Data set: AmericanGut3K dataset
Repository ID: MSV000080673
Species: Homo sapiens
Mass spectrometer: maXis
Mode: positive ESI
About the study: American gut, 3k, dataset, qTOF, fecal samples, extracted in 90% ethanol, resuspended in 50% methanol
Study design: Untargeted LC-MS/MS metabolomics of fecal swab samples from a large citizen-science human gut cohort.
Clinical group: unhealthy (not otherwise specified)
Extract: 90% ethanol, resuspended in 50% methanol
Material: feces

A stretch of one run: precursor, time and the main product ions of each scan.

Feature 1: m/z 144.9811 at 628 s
S (> 33 %) | 121.9648
M (8–33 %) | 131.9604; 144.9807
W (≤ 8 %) | 132.9635

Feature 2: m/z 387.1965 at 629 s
S (> 33 %) | 387.1946
M (8–33 %) | 341.1852; 385.2593
W (≤ 8 %) | 201.0393; 283.1563; 319.0307; 319.1777; 341.1517; 385.2144; 385.3434; 385.6577

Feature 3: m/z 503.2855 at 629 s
S (> 33 %) | 503.2816
M (8–33 %) | 399.2311; 457.2658; 501.3536
W (≤ 8 %) | 161.1312; 247.0977; 321.2626; 357.1696; 405.1942; 445.0233; 458.2701; 501.2320; 501.2969

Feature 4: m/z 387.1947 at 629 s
S (> 33 %) | 387.1999
M (8–33 %) | 385.2581
W (≤ 8 %) | 133.0845; 295.1787; 341.1905; 342.1943

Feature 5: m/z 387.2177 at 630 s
S (> 33 %) | 311.2385; 341.1930; 384.7307; 385.2617
M (8–33 %) | 372.2242

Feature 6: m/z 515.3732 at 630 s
S (> 33 %) | 85.0912; 155.1043; 163.1146; 200.8603; 246.2435; 349.0479; 428.2628; 431.3436; 433.0091; 457.3045; 471.3398; 512.3593; 512.5117; 513.3183; 513.3715; 513.4974
M (8–33 %) | 469.2887; 512.4261
